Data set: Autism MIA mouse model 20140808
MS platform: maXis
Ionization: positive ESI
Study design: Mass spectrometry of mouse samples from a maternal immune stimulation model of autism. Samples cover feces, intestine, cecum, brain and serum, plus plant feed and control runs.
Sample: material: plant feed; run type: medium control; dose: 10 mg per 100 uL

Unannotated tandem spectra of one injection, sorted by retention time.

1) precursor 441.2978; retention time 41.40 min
mass/charge,RelativeIntensity
147.0961,0.21
172.1136,0.21
173.0725,0.20
213.0574,0.24
237.0104,0.23
242.9755,0.20
255.2488,0.16
289.1391,0.22
301.1006,0.25
302.1161,0.15
327.2137,0.16
364.3400,0.18
370.1908,0.16
384.1850,0.23
399.2094,0.17
403.2089,0.16
403.3011,0.22
413.2231,0.20
422.2884,0.18
425.3881,0.22
437.0098,0.15
438.2796,0.23
438.7888,0.24
439.1278,0.27
439.2449,0.59
439.3174,0.44
439.6540,0.21
441.2971,1.00

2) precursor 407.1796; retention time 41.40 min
mass/charge,RelativeIntensity
134.0588,0.17
159.1260,0.15
184.0760,0.12
184.1017,0.22
185.0961,0.24
213.1881,0.18
219.1506,0.16
219.8430,0.13
241.0510,0.15
262.2488,0.15
264.2690,0.30
265.2690,0.20
269.0374,0.26
269.2295,0.28
287.0595,0.17
343.1287,0.14
343.1544,0.18
350.1793,0.14
351.3005,0.13
352.1733,0.20
361.1694,0.14
369.1621,0.18
389.3639,0.18
391.2460,0.16
404.3003,0.13
405.1125,0.18
405.2936,0.32
407.1835,1.00

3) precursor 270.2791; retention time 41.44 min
mass/charge,RelativeIntensity
45.0135,0.23
51.9832,0.14
61.0102,0.24
102.0903,0.39
114.1000,0.03
116.1101,0.21
130.1248,0.23
150.1415,0.14
155.0924,0.14
158.1515,0.12
180.1053,0.19
187.1012,0.25
196.1060,0.15
201.9534,0.04
210.1180,0.14
218.8179,0.12
228.1057,0.26
228.2318,0.18
246.8757,0.14
252.0810,0.14
252.2737,0.16
254.0871,0.12
268.1729,0.14
270.2809,1.00

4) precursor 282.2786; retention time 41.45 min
mass/charge,RelativeIntensity
93.0668,0.12
99.0822,0.10
109.1038,0.19
112.0801,0.17
133.1002,0.17
134.0933,0.13
135.1118,0.16
137.1275,0.18
149.1318,0.14
171.0506,0.14
175.1510,0.18
183.9128,0.14
198.2173,0.14
207.1132,0.12
207.1733,0.10
210.1238,0.14
218.0683,0.17
220.0878,0.13
230.2132,0.17
238.1508,0.15
247.2352,0.10
248.2557,0.16
263.2417,0.15
265.2642,0.12
266.2577,0.14
267.2649,0.10
280.2766,0.20
282.2825,1.00

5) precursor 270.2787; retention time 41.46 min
mass/charge,RelativeIntensity
114.0958,0.09
116.1058,0.13
121.1049,0.04
191.1410,0.07
198.1126,0.07
229.7638,0.06
261.0423,0.10
267.8863,0.06
268.1945,0.06
270.2793,1.00

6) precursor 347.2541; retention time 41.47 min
mass/charge,RelativeIntensity
64.9624,0.26
120.9626,0.20
157.0977,0.17
159.8619,0.14
193.0790,0.14
274.2948,0.13
282.2785,0.25
306.2092,0.12
306.2719,0.07
328.1858,0.17
328.2939,0.08
343.8658,0.17
345.0434,0.13
345.1198,0.12
345.1900,0.09
345.2488,0.19
347.2569,1.00

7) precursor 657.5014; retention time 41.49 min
mass/charge,RelativeIntensity
149.1340,0.10
224.1664,0.13
234.8106,0.11
258.1100,0.11
285.1449,0.09
299.1990,0.26
300.2019,0.15
304.2664,0.09
313.8537,0.09
319.2269,0.09
325.2082,0.09
335.0562,0.12
341.2004,0.09
342.2335,0.13
351.2255,0.17
375.2050,0.09
377.2844,0.10
407.2244,0.12
487.2904,0.11
513.5656,0.12
524.1441,0.10
579.5635,0.12
611.9013,0.10
654.4650,0.10
655.0156,0.10
655.4370,1.00
655.6011,0.09
657.5048,0.74

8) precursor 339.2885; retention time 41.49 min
mass/charge,RelativeIntensity
95.0864,0.35
123.9425,0.22
170.8034,0.41
172.1212,0.30
193.0456,0.08
198.1219,0.26
207.1358,0.22
223.1164,0.35
223.1699,0.29
265.2505,0.32
312.1611,0.25
314.0651,0.12
321.3146,0.26
328.1170,0.25
337.1277,0.33
337.1930,0.11
337.2405,0.19
339.2908,1.00

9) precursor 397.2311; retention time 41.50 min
mass/charge,RelativeIntensity
90.0937,0.47
114.0914,0.49
130.1610,0.56
131.0680,0.48
132.1015,0.79
168.0875,0.34
170.1049,0.38
171.1180,0.47
172.1107,0.46
211.0905,0.33
232.1757,0.39
253.2030,0.65
266.1505,0.41
269.2028,0.39
299.2016,0.56
324.2734,0.35
330.0076,0.36
342.2372,0.39
349.1821,0.49
357.2147,0.37
377.3153,0.55
379.2417,0.40
380.3115,0.39
384.2469,0.70
394.2900,0.66
395.2543,1.00
395.2877,0.45
395.3304,0.47

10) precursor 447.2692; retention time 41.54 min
mass/charge,RelativeIntensity
138.0535,0.03
205.1113,0.02
205.1455,0.02
228.9111,0.02
229.1459,0.03
248.7163,0.03
256.1422,0.03
303.8190,0.02
306.7346,0.03
325.1515,0.02
336.0763,0.03
363.9069,0.04
369.3050,0.02
379.2811,1.00
379.9262,0.02
380.2841,0.23
380.9867,0.03
381.2887,0.05
382.3039,0.03
391.2805,0.03
401.0151,0.03
401.2683,0.05
403.2367,0.03
407.4893,0.03
415.9562,0.02
428.1075,0.03
445.3077,0.04
445.4106,0.03

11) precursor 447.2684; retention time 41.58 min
mass/charge,RelativeIntensity
119.0865,0.05
125.9010,0.04
164.0890,0.06
192.1376,0.05
209.1100,0.06
214.1182,0.05
224.0563,0.05
246.7818,0.04
251.0840,0.05
253.2570,0.05
317.2173,0.04
320.0895,0.05
336.2661,0.05
369.3071,0.04
379.2830,1.00
380.0131,0.05
380.2863,0.36
381.2883,0.06
381.3148,0.04
382.2924,0.05
391.2732,0.06
401.2660,0.05
401.3221,0.05
402.2727,0.07
430.2957,0.04
432.3321,0.07
445.2556,0.05
445.3737,0.05

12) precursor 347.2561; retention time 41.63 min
mass/charge,RelativeIntensity
103.0085,0.04
123.0407,0.06
124.9209,0.04
182.1420,0.05
272.8371,0.04
281.0154,0.04
306.9470,0.04
319.1541,0.05
335.1325,0.04
342.8297,0.01
344.6956,0.02
345.1389,0.04
345.2276,0.02
345.2719,0.04
347.2566,1.00

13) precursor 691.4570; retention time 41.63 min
mass/charge,RelativeIntensity
120.9646,0.13
181.0886,0.10
260.0306,0.10
265.9600,0.24
335.1907,0.14
335.2308,0.08
339.1870,0.11
339.2742,0.10
357.1958,0.13
379.2743,0.11
380.3096,0.09
383.2493,0.13
410.1715,0.12
415.2018,0.08
465.3232,0.09
509.6201,0.08
621.3839,0.08
673.2932,0.10
679.0080,0.12
687.4776,0.14
687.5551,0.10
687.7480,0.09
688.4409,0.09
688.4875,0.10
688.5724,0.09
689.4665,0.10
689.5098,0.13
691.4609,1.00

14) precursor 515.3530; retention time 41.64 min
mass/charge,RelativeIntensity
116.0456,0.19
137.0591,0.31
150.0584,0.18
158.9652,0.20
163.0383,0.14
171.0529,0.16
177.0591,0.17
218.0768,0.14
218.1209,0.14
218.1590,0.15
229.1579,0.19
269.1765,0.15
282.1969,0.18
287.0992,0.16
341.1488,0.14
360.2282,0.16
379.2796,0.72
379.3655,0.19
457.2412,0.14
471.3275,0.17
475.4689,0.15
498.2350,0.16
499.3322,0.14
512.3354,0.23
512.5157,0.15
513.3701,0.23
513.4174,0.26
515.3557,1.00

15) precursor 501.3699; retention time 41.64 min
mass/charge,RelativeIntensity
137.0607,1.00
138.0628,0.43
151.0688,0.41
155.0041,0.47
167.0113,0.52
199.0074,0.43
205.1169,0.61
215.1233,0.41
218.9588,0.55
222.9827,0.47
231.9998,0.40
257.9789,0.39
274.1001,0.55
313.0366,0.41
321.0721,0.53
341.0717,0.46
369.0468,0.48
389.3354,0.44
391.1313,0.41
395.1261,0.44
420.2302,0.74
421.1399,0.53
468.2538,0.46
469.3046,0.44
486.1962,0.44
487.2682,0.41
488.2697,0.40
498.4081,0.73

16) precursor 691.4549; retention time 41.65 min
mass/charge,RelativeIntensity
64.0835,0.10
129.9856,0.10
150.1557,0.09
160.9598,0.09
178.1430,0.11
192.1097,0.12
215.1610,0.09
245.1561,0.10
263.2281,0.10
265.9879,0.10
298.1769,0.10
335.2305,0.10
335.2815,0.10
347.1775,0.09
435.8909,0.09
533.3818,0.09
547.4653,0.10
670.0863,0.10
679.3235,0.12
687.3824,0.09
688.4265,0.11
688.4776,0.15
688.5269,0.10
689.4802,0.28
689.4976,0.26
689.5084,0.13
689.5700,0.09
691.4587,1.00

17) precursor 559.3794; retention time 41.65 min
mass/charge,RelativeIntensity
115.1111,0.15
116.0563,0.11
138.0603,0.11
163.1550,0.14
190.0889,0.17
202.1367,0.11
225.1081,0.10
225.9085,0.11
282.2830,0.14
345.0536,0.11
360.1750,0.13
374.2419,0.10
405.9645,0.13
428.7656,0.15
513.3851,0.11
514.3915,0.12
516.9555,0.10
539.2130,0.10
543.6187,0.13
544.3655,0.10
552.9937,0.10
555.8223,0.11
556.3619,0.11
556.5634,0.11
557.3694,0.34
557.4263,0.16
557.5473,0.15
559.3765,1.00

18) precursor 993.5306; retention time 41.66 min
mass/charge,RelativeIntensity
122.1509,0.12
303.1741,0.09
317.2167,0.13
336.2910,0.11
379.2842,0.14
380.2801,0.11
417.7424,0.13
482.2712,0.11
539.2360,0.09
561.2210,0.65
561.2985,0.10
562.2269,0.21
593.2659,0.10
599.1901,0.10
605.2133,0.38
606.2186,0.14
607.2263,0.11
619.2532,0.10
634.4232,0.11
637.2368,1.00
638.2413,0.52
638.4550,0.13
639.2494,0.23
656.2675,0.11
660.2580,0.11
764.5010,0.11
860.9176,0.10
991.5413,0.10

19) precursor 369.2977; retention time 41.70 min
mass/charge,RelativeIntensity
149.1292,0.21
159.1182,0.13
163.0689,0.22
163.0867,0.09
210.1264,0.13
261.9844,0.11
266.2933,0.19
270.2755,0.16
275.2473,0.14
325.3416,0.13
329.2348,0.22
349.2007,0.16
352.3707,0.17
361.2218,0.03
367.2338,0.17
367.2915,0.19
367.3907,0.08
369.2979,1.00

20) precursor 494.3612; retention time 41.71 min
mass/charge,RelativeIntensity
174.1258,0.11
176.1024,0.12
184.0718,0.12
187.0874,0.11
202.1228,0.13
205.1028,0.11
215.1379,0.11
216.1456,0.13
228.1445,0.12
240.2700,0.14
258.1805,0.14
258.2331,0.12
265.2557,0.13
280.1660,0.27
309.8987,0.11
346.2670,0.12
353.2225,0.11
356.2203,0.11
409.2659,0.11
450.2974,0.11
464.2943,0.15
475.3954,0.12
477.9618,0.12
478.3367,0.15
478.4228,0.15
486.3294,0.12
492.3293,0.16
494.3628,1.00

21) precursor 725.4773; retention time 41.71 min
mass/charge,RelativeIntensity
136.1439,0.11
149.0005,0.13
163.0409,0.13
172.1212,0.14
216.1339,0.12
294.0020,0.11
299.0606,0.11
340.1468,0.10
369.1464,0.10
369.2343,0.11
371.1599,0.34
371.2588,0.14
372.1756,0.10
388.1830,0.14
389.1907,0.11
399.2685,0.10
412.2528,0.10
512.3224,0.12
601.4988,0.11
656.4926,0.11
685.4343,0.20
686.4370,0.12
700.3816,0.13
721.4689,0.12
722.4932,0.10
722.5789,0.13
723.4885,0.10
725.4806,1.00

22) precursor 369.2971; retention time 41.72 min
mass/charge,RelativeIntensity
98.9832,0.09
123.1180,0.03
129.0651,0.08
180.1692,0.03
189.8260,0.09
192.1404,0.09
244.2605,0.08
249.1840,0.08
277.1712,0.04
277.2010,0.04
281.1656,0.07
300.8691,0.03
308.2414,0.08
310.1754,0.07
318.0147,0.04
324.3201,0.07
348.2982,0.07
366.3012,0.07
367.1430,0.07
367.2247,0.08
367.2535,0.08
367.2973,0.08
367.3336,0.08
367.3755,0.08
369.2986,1.00

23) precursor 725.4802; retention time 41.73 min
mass/charge,RelativeIntensity
130.0862,0.09
205.0800,0.09
230.1497,0.12
238.1445,0.10
267.1769,0.11
293.1823,0.10
304.1902,0.10
343.1541,0.10
361.2786,0.15
365.1526,0.12
371.1605,0.17
372.1598,0.11
386.1402,0.12
441.1855,0.11
517.2006,0.12
536.3495,0.09
582.0179,0.13
601.1596,0.10
614.8965,0.10
658.1858,0.10
662.4175,0.09
685.4463,0.25
686.4400,0.13
694.4307,0.10
721.4975,0.10
722.4839,0.22
723.5059,0.31
725.4852,1.00

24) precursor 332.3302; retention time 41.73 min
mass/charge,RelativeIntensity
91.0686,0.17
105.0689,0.39
122.0917,0.14
141.0823,0.15
228.2286,0.13
240.2636,0.23
241.2653,0.17
250.1803,0.14
269.0005,0.13
274.1234,0.13
277.9234,0.20
287.2951,0.03
289.2842,0.16
290.2661,0.09
301.1763,0.17
330.1631,0.16
330.2859,0.19
330.3293,0.16
332.3318,1.00

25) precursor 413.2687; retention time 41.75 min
mass/charge,RelativeIntensity
97.0971,0.13
165.0943,0.14
217.1204,0.12
219.1061,0.16
232.0635,0.09
233.0759,0.13
235.0362,0.15
235.0972,0.13
252.1976,0.13
271.1414,0.10
280.2725,0.10
291.1588,0.13
303.2299,0.12
306.7938,0.08
321.1078,0.09
334.7322,0.12
335.2856,0.07
351.2292,0.08
366.9409,0.09
371.1706,0.10
371.2089,0.09
376.2767,0.10
397.3116,0.13
398.7520,0.12
410.3046,0.08
411.2705,0.10
411.3034,0.11
413.2656,1.00

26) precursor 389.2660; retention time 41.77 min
mass/charge,RelativeIntensity
137.0597,0.21
149.0223,0.29
186.0956,0.22
188.1116,0.40
200.2185,0.11
201.1088,0.41
202.1142,0.16
213.1297,0.23
214.1733,0.26
216.1397,0.60
234.8136,0.16
244.1266,0.18
286.2172,0.23
291.2358,0.28
300.7102,0.21
317.2594,0.22
318.9160,0.25
319.1896,0.23
329.2455,0.25
350.2159,0.19
358.1587,0.21
360.2055,0.31
383.8492,0.12
387.1811,0.27
387.2473,0.22
389.2701,1.00

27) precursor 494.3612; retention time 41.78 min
mass/charge,RelativeIntensity
55.9583,0.26
116.0542,0.29
121.1003,0.29
130.0589,0.23
152.1095,0.25
162.0570,0.29
186.0879,0.26
208.9919,0.26
213.1558,0.23
217.0998,0.25
218.1579,0.41
219.1531,0.23
238.1658,0.27
242.1543,0.23
254.1553,0.27
257.1744,0.30
258.1865,0.23
298.2197,0.51
299.2221,0.38
379.1137,0.28
420.3117,0.23
477.2226,0.26
478.3255,0.45
491.5450,0.27
492.2596,0.26
492.3424,0.36
492.3716,0.27
494.3616,1.00

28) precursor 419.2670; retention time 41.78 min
mass/charge,RelativeIntensity
121.1025,0.38
136.1090,0.27
159.1006,0.54
160.0352,0.27
187.0819,0.27
187.1172,0.25
202.1176,0.50
203.1278,0.25
215.0591,0.31
217.1291,0.29
223.0183,0.31
265.1324,0.28
321.1469,0.30
324.2661,0.31
347.1751,0.25
348.1903,0.23
359.1983,0.31
361.1832,0.58
362.2089,0.25
363.2037,0.36
401.2148,0.55
402.2564,0.36
404.2412,0.25
416.2927,0.34
417.2997,0.23
417.3365,0.27
417.3665,0.32
419.2663,1.00

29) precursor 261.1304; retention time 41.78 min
mass/charge,RelativeIntensity
73.9176,0.31
116.0521,0.26
161.0761,0.19
180.8237,0.31
249.1461,0.24
261.1321,1.00

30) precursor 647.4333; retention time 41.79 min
mass/charge,RelativeIntensity
123.1069,0.07
158.9641,0.07
167.0693,0.07
184.0797,0.12
229.8933,0.07
260.0180,0.07
262.2549,0.07
286.8571,0.08
294.9398,0.07
316.1836,0.09
322.2423,0.07
334.2049,0.07
355.2890,0.07
370.3474,0.07
391.2417,0.07
488.5382,0.08
534.6558,0.08
579.5159,0.08
590.2712,0.07
601.8425,0.07
605.4009,0.07
626.7504,0.08
631.6146,0.11
643.4482,0.08
644.4360,0.10
645.4351,0.22
645.5961,0.07
647.4384,1.00
